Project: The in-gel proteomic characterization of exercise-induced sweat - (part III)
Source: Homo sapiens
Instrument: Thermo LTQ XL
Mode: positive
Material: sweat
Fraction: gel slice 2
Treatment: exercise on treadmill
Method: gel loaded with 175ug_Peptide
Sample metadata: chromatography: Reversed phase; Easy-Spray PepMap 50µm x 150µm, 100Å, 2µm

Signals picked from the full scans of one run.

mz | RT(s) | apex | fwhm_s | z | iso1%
1138.243 | 2746 | 1.1e5 | 52 | 1 | 59
589.297 | 2746 | 1.1e5 | 43 | - | -
990.612 | 2746 | 1.1e5 | 33 | - | -
473.215 | 2746 | 1.0e5 | 33 | - | -
877.527 | 2746 | 1.0e5 | 79 | 1 | 51
740.468 | 2746 | 1.0e5 | 70 | 1 | 50
534.231 | 2746 | 1.0e5 | 33 | - | -
1134.587 | 2746 | 9.8e4 | 24 | - | -
1343.207 | 2746 | 9.7e4 | 88 | 2 | 177
853.552 | 2746 | 9.6e4 | 70 | - | -
1138.907 | 2746 | 9.4e4 | 61 | - | -
1296.643 | 2746 | 8.9e4 | 43 | 1 | 97
786.489 | 2746 | 8.7e4 | 33 | - | -
498.340 | 2746 | 8.6e4 | 61 | - | -
644.280 | 2746 | 8.3e4 | 52 | - | -
482.261 | 2746 | 8.1e4 | 61 | - | -
530.236 | 2746 | 8.1e4 | 52 | - | -
558.216 | 2746 | 7.8e4 | 33 | - | -
609.264 | 2746 | 7.7e4 | 88 | - | -
1296.975 | 2746 | 7.7e4 | 97 | 3 | 229
861.412 | 2746 | 7.6e4 | 79 | - | -
1694.889 | 2746 | 7.6e4 | 70 | - | -
1220.283 | 2746 | 7.5e4 | 61 | 3 | 176
1106.779 | 2746 | 7.4e4 | 52 | - | -
1394.978 | 2746 | 7.4e4 | 33 | - | -
1275.179 | 2746 | 6.9e4 | 33 | 2 | 82
1316.702 | 2746 | 6.9e4 | 61 | - | -
1548.733 | 2746 | 6.4e4 | 70 | - | -
1167.615 | 2746 | 6.2e4 | 52 | - | -
454.241 | 2746 | 6.1e4 | 33 | - | -
1115.087 | 2746 | 5.8e4 | 79 | - | -
626.425 | 2746 | 5.6e4 | 52 | - | -
375.203 | 2746 | 5.4e4 | 70 | - | -
646.319 | 2746 | 5.2e4 | 106 | - | -
355.307 | 2746 | 5.0e4 | 97 | - | -
559.236 | 2746 | 5.0e4 | 52 | - | -
1394.783 | 2746 | 4.3e4 | 70 | - | -
1107.336 | 2754 | 1.1e5 | 43 | - | -
1150.595 | 2754 | 5.0e4 | 97 | - | -
619.321 | 2754 | 4.8e4 | 43 | - | -
787.952 | 2754 | 4.8e4 | 106 | - | -
1429.735 | 2754 | 3.9e4 | 70 | - | -
1118.382 | 2762 | 1.3e5 | 44 | - | -
1105.225 | 2762 | 3.9e4 | 43 | - | -
414.199 | 2762 | 2.6e4 | 215 | - | -
1118.583 | 2771 | 1.3e5 | 70 | - | -
1118.784 | 2771 | 9.7e4 | 45 | - | -
1147.348 | 2771 | 5.0e4 | 106 | - | -
865.524 | 2771 | 3.4e4 | 45 | - | -
1092.573 | 2780 | 4.1e4 | 36 | - | -
982.611 | 2780 | 2.3e4 | 54 | - | -
1437.747 | 2789 | 7.2e4 | 136 | - | -
1121.075 | 2789 | 6.7e4 | 36 | - | -
440.224 | 2789 | 4.9e4 | 27 | - | -
1117.181 | 2789 | 4.4e4 | 109 | - | -
1516.780 | 2789 | 3.4e4 | 64 | - | -
707.385 | 2789 | 3.3e4 | 161 | - | -
674.891 | 2789 | 2.7e4 | 73 | - | -
1170.869 | 2798 | 3.0e4 | 54 | - | -
1119.383 | 2816 | 5.8e4 | 36 | - | -
1137.909 | 2816 | 2.3e4 | 36 | - | -
1201.375 | 2826 | 7.4e4 | 74 | - | -
1243.398 | 2835 | 4.2e4 | 128 | - | -
1264.154 | 2835 | 3.1e4 | 91 | - | -
1179.868 | 2835 | 2.5e4 | 64 | - | -
1274.677 | 2844 | 2.5e4 | 118 | - | -
401.240 | 2872 | 6.6e4 | 72 | - | -
1201.878 | 2872 | 4.3e4 | 73 | - | -
1103.578 | 2872 | 2.9e4 | 82 | - | -
1103.775 | 2872 | 2.9e4 | 46 | - | -
1201.622 | 2890 | 6.4e4 | 109 | - | -
1119.585 | 2890 | 3.5e4 | 136 | - | -
942.538 | 2899 | 1.8e6 | 36 | 1 | 40
829.454 | 2899 | 1.4e6 | 26 | 1 | 38
716.370 | 2899 | 1.0e6 | 26 | 1 | 27
1169.666 | 2899 | 8.8e5 | 26 | 1 | 55
1041.560 | 2899 | 6.0e5 | 26 | 1 | 49
1055.623 | 2899 | 5.6e5 | 26 | 1 | 42
588.311 | 2899 | 4.7e5 | 26 | 1 | 30
1154.644 | 2899 | 4.6e5 | 26 | 1 | 51
928.475 | 2899 | 4.5e5 | 26 | 1 | 36
1570.822 | 2899 | 4.4e5 | 36 | 1 | 74
475.226 | 2899 | 3.8e5 | 26 | - | -
1671.870 | 2899 | 3.8e5 | 26 | 1 | 83
1018.216 | 2899 | 3.7e5 | 26 | 3 | 222
1240.703 | 2899 | 3.6e5 | 26 | 1 | 65
1268.687 | 2899 | 3.5e5 | 26 | 1 | 72
1469.774 | 2899 | 3.1e5 | 26 | 1 | 76
1526.822 | 2899 | 2.8e5 | 26 | 2 | 160
1056.055 | 2899 | 2.6e5 | 26 | 2 | 117
445.193 | 2899 | 2.5e5 | 26 | - | -
1381.772 | 2899 | 2.4e5 | 26 | 1 | 73
1354.748 | 2899 | 2.3e5 | 26 | 1 | 67
360.200 | 2899 | 2.0e5 | 26 | - | -
634.847 | 2899 | 1.8e5 | 26 | 2 | 52
800.416 | 2899 | 1.6e5 | 26 | - | -
1113.099 | 2899 | 1.6e5 | 26 | - | -
1482.820 | 2899 | 1.5e5 | 26 | 1 | 84
691.389 | 2899 | 1.4e5 | 26 | - | -
952.521 | 2899 | 1.2e5 | 26 | - | -
